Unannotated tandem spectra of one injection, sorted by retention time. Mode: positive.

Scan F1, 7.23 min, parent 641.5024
85.1050[8.9] 89.0634[48.3] 99.1178[5.5] 113.1367[11.9] 117.0952[8.6] 127.1525[8.3] 133.0899[100.0] 134.0939[7.1] 135.1071[5.7] 166.0970[6.3] 177.1166[38.9] 221.1451[10.4] 311.2623[8.8] 318.2146[5.0] 337.1151[7.1] 340.2269[9.1] 362.2408[6.8] 365.1505[7.4] 406.2691[5.7] 459.2972[5.0] 472.2998[5.5] 639.4258[93.9]

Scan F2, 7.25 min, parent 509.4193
71.0882[3.2] 85.1062[2.2] 89.0627[20.9] 111.1192[2.5] 133.0895[22.8] 134.0929[2.1] 177.1177[14.1] 239.1556[2.0] 283.1824[5.6] 289.1695[2.9] 327.2084[4.6] 333.2002[4.3] 362.2406[5.7] 375.2063[2.1] 378.2257[2.1] 385.2711[2.1] 419.2129[2.3] 433.2066[2.0] 437.2423[2.3] 507.2445[2.1] 507.3448[100.0]

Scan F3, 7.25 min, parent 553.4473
85.1049[11.2] 87.0464[7.5] 89.0636[44.4] 111.1210[3.8] 113.1362[3.9] 127.1497[3.3] 133.0900[65.7] 134.0924[4.1] 177.1167[28.1] 183.2174[3.5] 195.1297[3.5] 221.1388[4.6] 239.1543[3.2] 283.1831[4.8] 289.1716[5.8] 327.2115[3.2] 333.1968[5.5] 371.2361[8.1] 419.2333[3.1] 550.3510[3.8] 551.3683[100.0] 553.4455[3.6]

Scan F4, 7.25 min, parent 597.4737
71.0882[8.1] 85.1062[8.4] 87.0477[5.7] 89.0625[38.5] 99.1198[4.4] 107.0735[5.7] 127.1541[5.7] 131.0743[4.4] 133.0900[100.0] 134.0934[9.6] 149.0635[10.9] 163.0817[8.7] 175.1021[7.0] 177.1171[52.0] 178.1186[7.3] 221.1474[10.4] 233.0852[19.6] 311.2585[5.3] 381.1054[19.7] 415.2646[6.4] 479.1840[10.3] 595.3947[44.3]

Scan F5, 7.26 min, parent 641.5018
85.1037[5.2] 87.0468[8.5] 89.0622[40.3] 97.1050[4.5] 99.1187[4.2] 107.0735[4.4] 113.1357[9.0] 117.0916[5.7] 127.1487[4.2] 131.0726[7.1] 133.0894[100.0] 134.0952[7.9] 177.1179[40.3] 178.1180[4.7] 183.2118[4.0] 221.1456[9.9] 337.1163[5.7] 340.2285[5.2] 459.2992[6.2] 638.4241[4.3] 639.4255[28.6] 641.4982[4.7]

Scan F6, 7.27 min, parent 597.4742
85.1034[14.7] 89.0633[38.6] 99.1197[6.0] 113.1353[8.5] 117.0952[8.2] 127.1503[5.6] 133.0897[100.0] 134.0948[5.2] 149.0634[7.1] 163.0808[9.1] 177.1169[39.7] 178.1203[5.9] 221.1442[7.6] 233.0827[9.3] 315.2979[5.0] 362.7402[4.9] 371.2360[7.0] 381.1033[16.8] 384.2591[5.6] 415.2688[5.4] 479.1830[10.5] 595.3947[29.7]

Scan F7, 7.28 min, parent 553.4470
71.0889[7.2] 85.1046[18.0] 89.0625[85.1] 90.0660[6.3] 111.1216[6.5] 117.0939[6.0] 133.0901[100.0] 134.0926[11.5] 144.0826[6.7] 177.1172[57.2] 195.1265[5.7] 221.1474[7.5] 239.1527[6.1] 289.1716[8.2] 318.2144[7.4] 327.2096[8.8] 333.2069[9.2] 371.2377[10.8] 509.4207[9.3] 550.3578[5.6] 550.3967[5.7] 551.3724[50.0]

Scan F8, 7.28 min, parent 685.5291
85.1048[11.8] 87.0483[5.5] 89.0624[53.1] 113.1363[8.6] 117.0957[8.4] 127.1515[10.1] 133.0897[100.0] 134.0931[13.0] 175.1030[5.1] 177.1163[64.8] 183.2139[8.4] 221.1452[12.1] 271.2671[8.2] 315.2975[10.7] 355.2898[19.9] 459.2905[4.8] 503.3148[6.0] 504.3224[4.6] 651.3961[5.6] 682.4160[4.7] 682.4624[8.1] 683.4540[19.8]

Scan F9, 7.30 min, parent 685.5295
85.1046[13.4] 87.0480[10.6] 89.0629[69.2] 113.1359[13.8] 117.0941[6.8] 127.1518[10.3] 131.0752[5.9] 133.0893[100.0] 134.0947[9.6] 177.1177[68.1] 178.1214[6.7] 183.2157[22.3] 221.1456[15.1] 227.2455[6.5] 271.2683[7.0] 355.2917[34.5] 389.2355[7.2] 450.2972[7.6] 651.3978[5.9] 682.4286[7.3] 683.4575[16.6] 685.5391[7.1]

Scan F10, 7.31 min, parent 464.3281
71.0891[20.0] 85.1036[28.5] 87.0470[8.8] 89.0634[84.8] 97.1051[9.8] 117.0948[9.9] 133.0898[100.0] 134.0922[12.0] 144.0734[8.3] 177.1178[42.3] 239.1543[11.2] 283.1829[26.5] 289.1698[13.8] 333.1984[29.8] 345.2360[13.9] 375.2054[8.8] 389.2755[13.1] 415.1938[9.8] 419.2418[10.2] 433.2017[10.0] 461.2991[9.3] 464.3227[15.1]

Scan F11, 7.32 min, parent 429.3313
89.0638[1.7] 109.1041[0.6] 133.0885[1.5] 135.1210[0.6] 145.1070[0.7] 159.1225[0.7] 207.0630[0.6] 251.0870[1.4] 277.1035[1.0] 296.1986[0.6] 315.1640[0.7] 406.2709[1.4] 406.7674[0.6] 427.2758[0.6] 427.3164[0.6] 429.3313[100.0]

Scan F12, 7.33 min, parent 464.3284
71.0880[13.4] 85.1040[23.9] 89.0628[90.5] 97.1027[8.4] 109.1031[6.6] 117.0949[7.4] 133.0893[100.0] 145.1064[6.8] 177.1181[49.8] 178.1199[7.9] 195.1254[6.9] 239.1538[11.7] 251.0860[6.8] 275.2090[6.7] 283.1843[10.0] 289.1726[10.0] 296.2018[7.4] 318.2161[10.5] 333.2084[9.8] 375.2090[10.1] 433.2076[10.6] 461.3032[14.1]

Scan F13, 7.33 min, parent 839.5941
133.0885[0.7] 837.5857[0.5] 839.5944[100.0]

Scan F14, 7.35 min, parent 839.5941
89.0639[0.5] 836.6458[0.5] 837.5761[0.5] 839.5937[100.0]

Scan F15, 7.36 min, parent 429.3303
73.0340[0.8] 89.0630[2.0] 102.0705[0.9] 131.0831[0.7] 133.0898[3.2] 177.1154[0.8] 183.0827[0.9] 189.0524[1.2] 207.0614[1.0] 218.1057[0.7] 225.0728[0.9] 233.0737[1.2] 251.0892[1.5] 262.1336[0.9] 271.1346[0.8] 277.1076[1.3] 296.1974[0.8] 303.1217[0.8] 321.1310[1.4] 406.2695[2.7] 406.7686[1.1] 429.3303[100.0]

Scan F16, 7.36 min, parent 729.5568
71.0888[4.1] 85.1050[5.2] 87.0469[4.4] 89.0629[36.8] 113.1360[3.9] 117.0939[10.5] 127.1506[7.7] 131.0736[5.5] 133.0889[100.0] 134.0916[5.5] 141.1689[4.3] 175.0999[6.7] 177.1175[49.5] 183.2149[17.7] 221.1408[7.3] 227.2436[8.3] 271.2700[8.7] 272.2758[4.3] 315.2997[5.4] 406.2697[5.5] 726.4869[4.4] 729.5557[8.5]

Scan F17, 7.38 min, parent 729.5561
71.0884[4.4] 85.1021[7.7] 89.0631[43.7] 113.1368[5.8] 117.0949[6.7] 127.1520[7.8] 133.0892[100.0] 134.0925[9.2] 141.1675[4.8] 175.0987[4.8] 177.1169[47.9] 183.2158[14.6] 221.1445[8.6] 227.2402[5.4] 265.1714[4.3] 271.2709[5.3] 315.2995[6.3] 384.2534[4.3] 406.2618[5.3] 663.4759[3.8] 726.4894[4.4] 729.5488[4.7]

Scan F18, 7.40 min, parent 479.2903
85.1036[4.1] 89.0630[11.4] 133.0889[21.7] 137.0036[49.7] 147.0261[4.6] 155.0130[4.2] 163.0211[3.5] 175.0250[3.4] 177.1151[7.6] 191.0162[18.8] 193.0680[4.5] 201.0011[11.9] 219.0112[100.0] 220.0153[7.2] 237.0216[9.7] 275.0756[4.0] 283.1847[10.5] 293.0876[8.3] 349.1521[4.8] 465.3899[3.8] 476.3211[5.2] 477.3349[7.3]

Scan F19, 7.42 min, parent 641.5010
85.1039[6.9] 89.0633[31.8] 90.0668[3.0] 99.1199[3.6] 117.0948[5.2] 127.1510[5.3] 133.0891[62.2] 134.0928[3.6] 177.1165[24.8] 183.2150[11.3] 184.2174[3.1] 221.1444[5.7] 227.2417[4.1] 325.2075[100.0] 326.2111[17.6] 327.2123[5.0] 337.1144[70.0] 338.1201[12.2] 340.2298[3.8] 428.2815[5.9] 459.2916[3.6] 641.5004[3.5]

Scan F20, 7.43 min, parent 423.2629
134.9875[10.2] 152.9991[47.3] 162.9835[33.6] 180.9947[100.0] 181.9984[3.9] 199.0055[16.5] 237.0593[4.3]

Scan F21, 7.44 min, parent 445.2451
179.0726[3.1] 259.0417[3.1] 315.1057[3.6] 333.1168[2.5] 389.1811[5.7] 443.3470[100.0] 445.2452[12.6]

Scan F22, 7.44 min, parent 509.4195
71.0895[8.0] 85.1034[15.1] 87.0485[6.8] 89.0629[80.9] 113.1360[4.5] 117.0954[5.8] 127.1524[5.3] 133.0898[100.0] 134.0913[6.5] 177.1171[39.5] 183.2143[6.9] 205.0955[8.4] 239.1557[4.3] 274.1924[4.4] 283.1826[7.2] 296.2000[96.4] 296.7027[32.6] 297.2057[8.2] 327.2102[11.3] 367.0959[5.6] 441.1711[11.6] 507.3282[11.7]

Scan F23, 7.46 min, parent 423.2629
134.9877[10.6] 152.9989[50.3] 162.9834[36.0] 180.9945[100.0] 181.9983[4.3] 199.0054[16.3] 237.0590[4.6]

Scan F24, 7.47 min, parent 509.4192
85.1037[13.7] 87.0472[4.4] 89.0631[68.2] 90.0648[4.8] 113.1372[5.1] 117.0919[5.0] 127.1505[6.2] 133.0897[100.0] 134.0935[8.2] 177.1166[34.0] 183.2167[13.4] 221.1448[5.9] 239.1517[5.0] 274.1848[6.2] 283.1859[5.9] 296.2010[55.6] 296.7009[14.7] 297.2000[5.3] 327.2108[9.1] 441.1683[8.6] 465.3875[5.4] 507.3289[9.4]

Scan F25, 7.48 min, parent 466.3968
71.0890[6.3] 85.1031[15.5] 86.1079[6.4] 89.0627[93.3] 90.0663[5.0] 95.0903[5.1] 107.0739[6.7] 111.1211[5.1] 133.0899[100.0] 134.0902[5.3] 141.1683[4.8] 152.9987[8.9] 162.9847[10.5] 177.1159[28.4] 178.1160[4.8] 180.9946[72.5] 183.2177[6.9] 199.0064[15.9] 237.0609[9.1] 251.0887[6.1] 252.1743[30.0] 283.1816[21.8]

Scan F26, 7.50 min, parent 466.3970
71.0887[12.4] 85.1041[18.7] 87.0468[4.7] 89.0625[75.3] 99.1197[5.6] 107.0743[7.2] 133.0578[3.7] 133.0902[100.0] 134.0907[7.6] 153.0002[11.9] 177.1167[29.0] 178.1221[4.3] 180.9941[39.9] 195.1298[6.9] 196.1306[3.6] 199.0040[12.3] 239.1553[7.6] 252.1736[16.4] 275.2137[3.8] 283.1844[11.2] 427.3658[4.6] 433.2650[4.1]

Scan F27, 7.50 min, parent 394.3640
85.1033[18.8] 89.0632[71.1] 90.0627[13.5] 107.0739[12.5] 133.0900[68.0] 151.0978[30.4] 159.1253[11.7] 177.1184[26.0] 195.1279[100.0] 207.0214[15.9] 230.1560[15.3] 295.0757[16.3] 377.3417[16.7]

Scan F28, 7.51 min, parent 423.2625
89.0627[3.5] 133.0896[3.6] 134.9876[10.6] 152.9987[53.9] 154.0020[2.0] 162.9831[34.5] 180.9943[100.0] 181.9971[4.3] 199.0054[16.0] 237.0580[3.6]

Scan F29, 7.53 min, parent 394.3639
71.0873[21.8] 85.1044[21.8] 89.0625[71.4] 107.0716[15.2] 133.0875[77.8] 135.1186[12.1] 147.1198[11.3] 151.0997[19.4] 177.1154[33.6] 195.1277[100.0] 207.0216[13.5] 251.0827[14.5] 277.1082[12.8] 377.3390[12.6]

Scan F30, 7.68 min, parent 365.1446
116.9784[4.8] 174.9954[9.9] 277.0979[4.9] 303.1795[4.3] 365.1438[100.0]

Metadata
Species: Homo sapiens
Mass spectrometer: maXis
Preparation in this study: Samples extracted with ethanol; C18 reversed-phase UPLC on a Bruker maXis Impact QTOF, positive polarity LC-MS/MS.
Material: skin swab
Method: C18 RP-UPLC maXis Impact positive mode
Clinical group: healthy late preterm infant
MassIVE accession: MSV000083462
